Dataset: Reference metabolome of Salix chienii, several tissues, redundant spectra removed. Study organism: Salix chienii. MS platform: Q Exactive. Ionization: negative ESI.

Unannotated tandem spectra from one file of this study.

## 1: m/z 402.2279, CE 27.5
Peak m/z,int
61.9882,1.00
59.0137,0.06
339.2332,0.06
163.1125,0.04

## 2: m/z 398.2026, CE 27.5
Peak m/z,int
61.9882,1.00
59.0137,0.01

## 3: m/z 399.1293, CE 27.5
Peak m/z,int
175.0399,1.00
160.0165,0.84
399.1277,0.84
193.0503,0.19
132.0217,0.18
59.0138,0.16
219.1388,0.15
251.1132,0.15
71.0138,0.14
134.0374,0.14
101.0244,0.14
96.9600,0.08
85.0294,0.07
121.0293,0.07
161.0452,0.07
56.9803,0.06
137.0245,0.05
133.0298,0.05
113.0242,0.05
176.0434,0.05
161.0226,0.05
73.0295,0.05
87.0087,0.05
118.9810,0.04
137.0966,0.04
74.9908,0.04
89.0241,0.04
247.1149,0.03
93.0342,0.03
149.0606,0.03
203.1436,0.03
179.0343,0.03
57.0342,0.02
63.9622,0.02
171.1019,0.02
99.0085,0.02

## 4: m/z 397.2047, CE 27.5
Peak m/z,int
96.9600,1.00
397.2046,0.59
59.0137,0.02
79.9573,0.01
217.0029,0.01

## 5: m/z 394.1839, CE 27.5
Peak m/z,int
61.9882,1.00
394.1836,0.08
59.0137,0.02
97.0297,0.01

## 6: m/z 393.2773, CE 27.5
Peak m/z,int
61.9881,1.00
71.0256,0.98
59.0135,0.70
325.3084,0.45
75.9012,0.44
381.0379,0.42

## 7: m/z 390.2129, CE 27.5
Peak m/z,int
61.9882,1.00
59.0137,0.03

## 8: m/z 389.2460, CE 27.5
Peak m/z,int
59.0139,1.00
61.9882,0.39
351.0559,0.17

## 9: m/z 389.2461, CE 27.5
Peak m/z,int
59.0138,1.00
61.9882,0.35
187.0505,0.21
57.0725,0.17
56.8952,0.16
90.9558,0.15

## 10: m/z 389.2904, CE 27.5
Peak m/z,int
59.0137,1.00

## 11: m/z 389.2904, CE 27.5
Peak m/z,int
59.0137,1.00

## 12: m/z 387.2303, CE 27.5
Peak m/z,int
59.0138,1.00
61.9883,0.19
156.8450,0.18
116.8749,0.18
167.0634,0.14
218.2567,0.14
